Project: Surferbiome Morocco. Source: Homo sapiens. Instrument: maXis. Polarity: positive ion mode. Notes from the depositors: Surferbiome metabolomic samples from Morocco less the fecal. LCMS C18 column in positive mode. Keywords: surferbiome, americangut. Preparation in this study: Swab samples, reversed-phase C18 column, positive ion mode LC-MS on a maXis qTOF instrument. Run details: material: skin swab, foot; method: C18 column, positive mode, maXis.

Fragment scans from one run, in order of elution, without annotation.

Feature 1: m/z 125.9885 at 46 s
strong (>30%): 81.0710 84.9621
medium (5-30%): 78.0602 79.0197 97.0652 102.9706 116.0414 117.9766 121.9632 125.9889

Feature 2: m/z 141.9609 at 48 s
strong (>30%): 81.0764 88.9764 95.0876 97.0714 97.1079 102.0332 109.0472 125.0605 125.0979 141.9619

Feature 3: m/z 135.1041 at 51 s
strong (>30%): 86.1029 89.0630 99.1246 107.0676 112.0443 113.0375 114.0118 116.0800 117.0936 135.1037

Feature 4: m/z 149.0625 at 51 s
strong (>30%): 149.0624
medium (5-30%): 105.0362
weak (<5%): 106.0499 107.0492 113.9673 127.0358 128.0527 130.0059 132.0059 138.0576

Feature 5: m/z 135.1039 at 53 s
strong (>30%): 89.0621 117.0908 135.1062
medium (5-30%): 117.9658 118.0976 119.0674

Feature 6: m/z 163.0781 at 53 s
strong (>30%): 105.0365 163.0787
medium (5-30%): 80.9010 81.0710 96.0358 100.9917 121.8359 129.0939 139.0307 144.9642

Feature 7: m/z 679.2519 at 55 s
strong (>30%): 337.1070 365.1388
medium (5-30%): 212.8344 338.1069 366.1429 367.1394
weak (<5%): 308.9716 338.0468 343.9080 344.1521

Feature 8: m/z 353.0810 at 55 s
strong (>30%): 157.0861 168.0413 198.0688 200.0348 209.0839 221.0763 224.0567 281.0469 307.2513 353.0845

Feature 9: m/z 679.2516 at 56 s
strong (>30%): 337.1077 365.1387
medium (5-30%): 366.1414
weak (<5%): 163.0715 317.9816 338.1100 367.1406 485.5572

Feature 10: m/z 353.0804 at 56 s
strong (>30%): 95.0489 157.0862 163.0788 173.1615 213.1131 218.0573 219.0614 269.0802 351.2157 353.0766

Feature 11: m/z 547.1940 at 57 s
strong (>30%): 337.1075
medium (5-30%): 149.0617 233.0779 337.1600 338.1104
weak (<5%): 387.1869

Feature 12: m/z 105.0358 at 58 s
strong (>30%): 105.0359
medium (5-30%): 88.0227

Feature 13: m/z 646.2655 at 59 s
strong (>30%): 149.0622 315.1248
medium (5-30%): 150.0642 287.2899 316.1219 332.1487 332.2026 335.0129 337.1055 359.0688

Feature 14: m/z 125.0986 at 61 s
strong (>30%): 84.9611 107.0897 108.0489 125.0950
medium (5-30%): 108.0779 109.9437 114.1456 115.9451

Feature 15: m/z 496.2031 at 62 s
strong (>30%): 185.0835 337.1057 338.1109
medium (5-30%): 152.0741 153.0611 167.0745 186.0868 203.0686 299.1101 317.1254

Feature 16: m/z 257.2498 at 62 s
strong (>30%): 107.0894 160.1479 163.0766 239.1279 239.1492 257.2492
medium (5-30%): 99.9914 105.0361 109.0845 248.0829

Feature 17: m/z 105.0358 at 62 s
strong (>30%): 105.0354
medium (5-30%): 77.0414 80.0593 95.0255 102.0673 103.0558

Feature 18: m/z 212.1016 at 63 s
strong (>30%): 105.0355 149.0623
medium (5-30%): 106.0384 150.0664 151.0664 167.0745 169.1237 199.0407
weak (<5%): 139.0472 155.1091

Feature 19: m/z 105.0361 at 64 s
strong (>30%): 79.0187 88.0264 93.0209 99.0257 105.0370

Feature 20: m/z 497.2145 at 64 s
strong (>30%): 337.1074
medium (5-30%): 104.0734 185.0824 194.0552 215.0530 285.9471 290.1169 317.1284 338.1045 339.1173

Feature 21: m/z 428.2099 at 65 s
strong (>30%): 114.0944 115.0961 116.0800 149.0629 153.0956 267.1580 269.1291 271.1482
medium (5-30%): 183.1044 221.0823

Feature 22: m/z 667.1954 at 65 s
strong (>30%): 337.1025 342.0719 351.1127 353.0786 354.0890 365.1286 375.0637 379.9767 422.9700 427.1790

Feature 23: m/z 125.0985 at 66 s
strong (>30%): 83.0863 84.9684 107.0876 109.0348 110.0396 125.0974
medium (5-30%): 97.0320 98.1119

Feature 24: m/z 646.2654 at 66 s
strong (>30%): 149.0621 315.1256 337.1054
medium (5-30%): 88.9258 150.0669 247.0446 316.1276 317.1325 332.1488 333.1578

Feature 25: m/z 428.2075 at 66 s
strong (>30%): 114.0941 267.1610
medium (5-30%): 127.1096 149.0636 178.0160 218.1365 250.2355 281.1304 282.0878 292.2234

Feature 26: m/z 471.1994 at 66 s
strong (>30%): 149.0593 211.0638 233.0813 257.0771 279.0478 295.0814 330.1623 337.1058 381.0702 453.3112

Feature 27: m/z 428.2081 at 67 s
strong (>30%): 114.0942 149.0618 267.1605
medium (5-30%): 163.0846 191.1805 209.0841 233.0736 325.0139 329.0797 377.1572

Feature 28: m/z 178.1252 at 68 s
strong (>30%): 99.0871 105.0471 107.0944 136.0755 143.1103 153.9577 161.0625 168.0904 178.1261
medium (5-30%): 161.0373

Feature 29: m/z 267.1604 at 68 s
strong (>30%): 117.0609 125.0628 161.1029 195.1146 209.0812 226.0580 233.0816 245.0803 247.1197 251.2146

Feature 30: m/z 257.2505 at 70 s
strong (>30%): 83.0898 109.1136 117.0923 125.1005 163.0781 193.9194 194.0744 234.0930 239.1403 257.2499

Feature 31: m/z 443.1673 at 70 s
strong (>30%): 233.0816
medium (5-30%): 114.0934 131.1665 132.1028 149.0597 149.0774 163.0818 233.1511 234.0852 235.0916

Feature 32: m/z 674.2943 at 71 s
strong (>30%): 149.0591 163.0780 343.1556 360.1768
medium (5-30%): 149.0931 164.0826 180.9800 332.1565 365.1419 553.0165

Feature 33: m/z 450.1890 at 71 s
strong (>30%): 233.0815 337.1043 338.1084
medium (5-30%): 107.9704 115.1139 133.0722 135.1301 194.0939 339.2136 366.1471

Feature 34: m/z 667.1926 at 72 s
strong (>30%): 353.0777 354.0844
medium (5-30%): 201.1412 229.1075 267.0588 337.1060 355.0881 371.0742 501.1779 506.1880

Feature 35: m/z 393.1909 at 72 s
strong (>30%): 233.0822
medium (5-30%): 149.9171 166.0886 170.0650 183.1046 194.8867 213.0809 234.0535 234.0820 326.1147

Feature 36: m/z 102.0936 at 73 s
strong (>30%): 79.0184 79.0416 88.0282 97.0319 102.0943

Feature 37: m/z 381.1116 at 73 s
strong (>30%): 223.0966 225.1095 249.1510 267.1604 286.0779 313.2056 317.2266 337.2576 364.3127 381.1140

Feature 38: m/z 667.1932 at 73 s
strong (>30%): 353.0799 354.0812
medium (5-30%): 146.0553 163.0640 243.9950 337.1079 366.1165 475.6642 570.5430 592.1003

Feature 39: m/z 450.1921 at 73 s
strong (>30%): 337.1067
medium (5-30%): 115.0797 136.1070 175.1234 239.1413 324.0644 331.0294 334.1035 338.1072 365.1344

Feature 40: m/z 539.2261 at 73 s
strong (>30%): 337.1062
medium (5-30%): 101.0636 149.0636 189.0479 225.1079 235.1099 315.1164 330.0861 339.1166 366.1393

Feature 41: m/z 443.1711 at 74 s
strong (>30%): 109.1093 114.0923 149.0624 180.9932 223.0964 233.0827 234.0835 285.0598 360.1275 379.1317

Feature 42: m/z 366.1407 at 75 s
strong (>30%): 251.1418 366.1424
medium (5-30%): 91.0547 105.0368 188.0735 208.0676 233.0783 241.1745 282.0841 332.0213

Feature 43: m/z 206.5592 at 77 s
strong (>30%): 97.1025 105.0365 115.0841 146.0698 147.1192 188.0710
medium (5-30%): 161.0020 186.0830 189.1124 196.0764

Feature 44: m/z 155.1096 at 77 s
strong (>30%): 94.0784 125.9938 137.0659 138.0645 155.1105
medium (5-30%): 85.0657 95.0488 97.0653 131.9715 137.0280

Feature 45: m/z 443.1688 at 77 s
strong (>30%): 233.0799
medium (5-30%): 132.1054 149.0714 175.0158 223.0642 233.1817 285.1745 346.0024 401.2212 441.1580

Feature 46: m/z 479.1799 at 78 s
strong (>30%): 185.0837 208.0735 209.0869 227.0947 233.0803 268.1614 281.1004 308.2384 338.1164 365.1367

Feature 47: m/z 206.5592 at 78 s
strong (>30%): 105.0354 146.0649 147.9812 149.1005 165.0935 188.0740 189.1382 195.0502 203.0544 204.0543

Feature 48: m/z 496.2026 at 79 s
strong (>30%): 337.1057 338.1093
medium (5-30%): 154.0587 168.9263 185.0820 225.0397 227.0920 264.7024 338.2039 339.1161

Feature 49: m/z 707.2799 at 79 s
strong (>30%): 365.1356 408.0667
medium (5-30%): 120.0673 151.9564 245.0707 288.0382 358.9896 366.1344 391.0374 635.5774

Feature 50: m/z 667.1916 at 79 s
strong (>30%): 333.0980 353.0798 354.0779
medium (5-30%): 197.0797 221.0438 337.1045 351.2190 356.8647 379.0587 629.1090

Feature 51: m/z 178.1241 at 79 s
strong (>30%): 96.0943 99.0824 116.9791 119.0500 127.0782 132.0034 133.0836 142.0993 160.0775 178.1278

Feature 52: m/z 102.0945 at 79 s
strong (>30%): 79.0193 88.0275 100.0331 102.0938
medium (5-30%): 79.0469 97.0280

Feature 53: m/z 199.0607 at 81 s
strong (>30%): 91.0528 95.0449 127.0737 147.0830 155.0151 155.0732 181.0550 181.0855 182.0889 182.9671

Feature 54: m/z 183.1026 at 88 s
strong (>30%): 85.0638 90.9466 93.0688 125.0592 141.9605 159.9721 165.0917 183.1001
medium (5-30%): 97.0652 97.9748

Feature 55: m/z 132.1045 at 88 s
strong (>30%): 86.0973 132.1033
medium (5-30%): 87.1055 87.9704 88.0170 97.0633 112.9847 113.0586 113.9672 122.0181

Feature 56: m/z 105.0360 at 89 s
strong (>30%): 79.0186 84.9631 96.0086 105.0364

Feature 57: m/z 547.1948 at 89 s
strong (>30%): 337.1069
medium (5-30%): 233.0810 338.1086 339.1122

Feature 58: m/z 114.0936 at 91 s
strong (>30%): 114.0937
medium (5-30%): 97.0652
weak (<5%): 87.0480

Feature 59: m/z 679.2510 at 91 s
strong (>30%): 337.1067 365.1381
medium (5-30%): 338.1073 339.1096 365.2130 366.1400
weak (<5%): 183.0343 337.0204 365.9189 418.1023

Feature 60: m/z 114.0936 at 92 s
strong (>30%): 114.0930
medium (5-30%): 85.0657 97.0280
weak (<5%): 97.0613

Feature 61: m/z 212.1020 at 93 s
strong (>30%): 105.0351 149.0617
medium (5-30%): 106.0386 143.9965 150.0646
weak (<5%): 103.0356

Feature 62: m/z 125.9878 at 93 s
strong (>30%): 81.0763 84.9636 97.0632 108.0489 109.0243 113.9757 115.0499

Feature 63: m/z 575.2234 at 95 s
strong (>30%): 261.1081 337.1059 365.1392 366.1407
medium (5-30%): 149.0639 197.1185 214.7787 233.0800 541.1904 557.2783

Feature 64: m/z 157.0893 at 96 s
strong (>30%): 93.0170 93.0726 97.0649 106.9934 110.0791 111.0860 113.1029 141.0949 157.0874
medium (5-30%): 121.1040

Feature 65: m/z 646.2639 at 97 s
strong (>30%): 149.0620 315.1256
medium (5-30%): 105.0368 138.8761 150.0702 316.1234 332.1520 333.1535 337.1039 368.0475

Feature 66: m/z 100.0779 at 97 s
strong (>30%): 90.5281 100.0812
medium (5-30%): 87.5048

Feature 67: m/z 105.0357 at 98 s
strong (>30%): 105.0359
medium (5-30%): 77.9076 81.0191 99.0277

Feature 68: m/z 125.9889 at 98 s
strong (>30%): 84.9614 88.0226 97.0688 99.0811 106.9442

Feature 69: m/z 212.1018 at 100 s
strong (>30%): 105.0352 149.0619
medium (5-30%): 106.0408 125.9884 150.0662
weak (<5%): 83.0844 109.1032 113.0586 140.1229 189.9757

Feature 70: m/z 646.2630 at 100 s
strong (>30%): 149.0619
medium (5-30%): 307.1665 315.1267 316.1310 317.1241 332.1528 335.1850 337.1083 338.1125 365.1358

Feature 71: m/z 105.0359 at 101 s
strong (>30%): 105.0350
medium (5-30%): 88.0264 90.0220 103.0276

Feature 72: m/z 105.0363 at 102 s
strong (>30%): 105.0365
medium (5-30%): 81.0174 81.0352 95.0517

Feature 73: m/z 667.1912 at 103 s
strong (>30%): 337.1064 353.0833 354.0744 355.0809
medium (5-30%): 255.0667 314.9862 352.2274 353.1382 440.1190 457.1198

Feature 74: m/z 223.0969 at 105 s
strong (>30%): 106.0354 137.0642 139.9628 223.0961
medium (5-30%): 97.9918 104.0754 141.9595 177.0940 193.9830 205.0790

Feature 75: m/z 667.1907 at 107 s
strong (>30%): 179.0092 224.1371 277.1018 337.1052 353.0801 354.0818 628.1221
medium (5-30%): 318.2047 371.0704 516.1609

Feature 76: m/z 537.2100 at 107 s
strong (>30%): 337.1059
medium (5-30%): 197.0154 223.0938 225.1114 336.8015 338.1080 339.1147 357.0299 374.0709 500.1461

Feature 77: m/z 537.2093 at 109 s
strong (>30%): 337.1081
medium (5-30%): 180.0426 224.1013 225.1102 225.1312 328.9965 337.0569 338.1089 365.1447 459.7371

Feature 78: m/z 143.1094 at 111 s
strong (>30%): 83.0863 84.9649 96.0904 98.0765 115.0734 125.0645 125.0962 125.9885 143.1096
medium (5-30%): 99.9457

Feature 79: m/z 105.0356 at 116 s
strong (>30%): 105.0365
medium (5-30%): 84.9594 89.9899

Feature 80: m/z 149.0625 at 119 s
strong (>30%): 149.0625
medium (5-30%): 105.0355
weak (<5%): 76.9385 88.0282 100.9258 105.0694 105.9045 106.0404 125.0360 134.0485

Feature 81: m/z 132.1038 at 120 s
strong (>30%): 86.0995 132.1050
medium (5-30%): 87.1018 113.0079 113.0967 113.9664 114.9625 118.0479 128.1111

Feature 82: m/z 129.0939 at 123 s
strong (>30%): 83.0869 84.0512 102.0955 111.0842 112.0422 112.1201 129.0942
medium (5-30%): 109.0659 111.0428

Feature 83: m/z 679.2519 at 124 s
strong (>30%): 337.1049 365.1390 366.1412
medium (5-30%): 163.0780 174.0990 337.1664 338.1114 339.1075 363.1710 386.1469

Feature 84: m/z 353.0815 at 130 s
strong (>30%): 95.0876 100.1227 195.1145 209.0853 223.0612 235.1284 236.0621 301.0771 331.1492 351.2206

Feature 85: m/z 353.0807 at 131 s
strong (>30%): 136.0840 221.0853 223.0968 232.1113 236.0651 265.1458 305.0949 318.0666 325.0174 351.1936

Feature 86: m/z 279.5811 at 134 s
strong (>30%): 185.0833 233.1366 259.0696 268.0713
medium (5-30%): 97.0320 213.0782 220.0860 243.1644 250.0720 263.0830

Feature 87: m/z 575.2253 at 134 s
strong (>30%): 261.1120 337.1077 365.1367 366.1374
medium (5-30%): 185.0780 233.0905 338.1096 367.1466 518.8474 566.7088

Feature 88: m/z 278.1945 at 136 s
strong (>30%): 219.0182 278.1916
medium (5-30%): 169.0504 184.0759 213.0462 223.0582 233.1311 259.1145 261.1568 268.1353

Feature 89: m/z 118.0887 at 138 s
strong (>30%): 118.0898
medium (5-30%): 91.5277 107.5062

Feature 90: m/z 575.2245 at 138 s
strong (>30%): 261.1137 337.1064 338.1123 365.1402
medium (5-30%): 233.0824 262.1673 317.1368 350.2304 366.1425 452.1817

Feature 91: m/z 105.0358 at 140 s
strong (>30%): 76.0397 105.0358
medium (5-30%): 84.9594 103.0053

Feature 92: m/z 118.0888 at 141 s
strong (>30%): 118.0882
medium (5-30%): 98.9781 101.0296 109.8603

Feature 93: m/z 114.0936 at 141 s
strong (>30%): 114.0942
medium (5-30%): 81.9900 87.0461 96.0806 97.0691 110.9946

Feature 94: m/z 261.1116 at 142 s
strong (>30%): 109.1053 119.0869 145.1033 165.0909 167.1072 207.1338 209.1540 243.1212 246.1267 251.0847

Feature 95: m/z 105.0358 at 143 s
strong (>30%): 102.0312 105.0353

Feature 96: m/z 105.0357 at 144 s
strong (>30%): 105.0368
medium (5-30%): 88.0263

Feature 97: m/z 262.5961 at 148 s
strong (>30%): 251.0875
medium (5-30%): 107.0471 147.0855 159.0023 173.1395 177.0107 194.0609 199.1135 203.0746 209.1581

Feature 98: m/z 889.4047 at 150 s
strong (>30%): 265.1465 266.1498 445.2109
medium (5-30%): 217.1217 248.1339 283.1576 496.2460 499.1641 580.2421 614.7673

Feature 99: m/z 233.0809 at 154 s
strong (>30%): 233.0808
medium (5-30%): 95.0643 149.0640 173.0645 186.0506 200.0376 209.0723 210.1055 211.9420 217.1129

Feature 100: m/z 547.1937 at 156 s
strong (>30%): 337.1054
medium (5-30%): 149.0665 233.0791 338.1118 339.1094
weak (<5%): 225.0815 283.1335 289.0816 315.1342 373.1608

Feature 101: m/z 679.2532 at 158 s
strong (>30%): 337.1049 365.1382
medium (5-30%): 249.1120 338.1107 366.1416 366.1994 401.1653
weak (<5%): 163.0760 335.1182 587.2061

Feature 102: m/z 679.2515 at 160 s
strong (>30%): 337.1053 365.1380
medium (5-30%): 338.1110 344.1647 366.1383
weak (<5%): 133.0584 174.0938 243.0935 339.1095 367.1444

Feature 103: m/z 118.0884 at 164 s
strong (>30%): 118.0893
medium (5-30%): 82.7169 103.0557
weak (<5%): 99.4930 108.3921

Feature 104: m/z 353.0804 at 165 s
strong (>30%): 109.1041 123.0457 158.9953 164.9198 169.0610 195.0699 241.0973 331.0946 351.1747 353.0760

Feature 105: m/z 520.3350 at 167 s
strong (>30%): 133.0892 177.1140 337.1066 503.3088 520.3310
medium (5-30%): 89.0647 365.1399 504.3170 505.3105 507.4905

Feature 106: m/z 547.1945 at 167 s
strong (>30%): 337.1075
medium (5-30%): 89.0608 133.0874 177.1196 233.0795 249.1141 335.1802 337.1685 338.1083 545.2012

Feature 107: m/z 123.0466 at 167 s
strong (>30%): 123.0464
medium (5-30%): 79.0558 82.0656 94.0977 105.0359 105.0702 105.0837

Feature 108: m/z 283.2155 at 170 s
strong (>30%): 112.0893 137.0991 181.0522 218.1187 223.0639 231.1430 241.0726 259.0791 267.1735 283.2120

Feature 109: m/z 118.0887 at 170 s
strong (>30%): 118.0889
medium (5-30%): 117.0952 118.1159 118.1346

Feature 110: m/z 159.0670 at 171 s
strong (>30%): 76.0292 97.0651 159.0671
medium (5-30%): 98.9781 99.0518 123.0875 129.0509 141.0934 141.1104 142.9797

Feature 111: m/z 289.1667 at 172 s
strong (>30%): 105.0693 107.0912 161.1354 181.0510 189.1313 193.1233 199.1160 217.1250 235.1334 253.1461

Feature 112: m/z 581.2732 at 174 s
strong (>30%): 267.1600
medium (5-30%): 181.0516 267.2083 268.1612 337.1068 338.1081
weak (<5%): 579.2050

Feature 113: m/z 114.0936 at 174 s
strong (>30%): 114.0943
medium (5-30%): 97.0691
weak (<5%): 86.9350

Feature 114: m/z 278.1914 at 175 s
strong (>30%): 278.1929
medium (5-30%): 178.0716 183.1069 215.1303 218.1100 233.1308 234.1360 252.0798 260.0688 261.1488

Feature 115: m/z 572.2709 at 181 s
strong (>30%): 163.0814 167.0738 193.0921 261.1116 337.1077 353.1042 365.1351 405.1954 406.1880 423.1963

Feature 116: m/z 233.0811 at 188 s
strong (>30%): 209.0683 233.0827
medium (5-30%): 105.0351 109.0719 125.0959 170.0234 184.0117 197.1548 201.0790 226.0964

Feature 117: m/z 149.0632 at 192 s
strong (>30%): 149.0634
medium (5-30%): 105.0363
weak (<5%): 106.0390

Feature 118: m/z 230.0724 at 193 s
strong (>30%): 105.0353 149.0621 150.0652 230.0723
medium (5-30%): 106.0380 160.9933 163.0295 197.0149 212.1029 215.0275
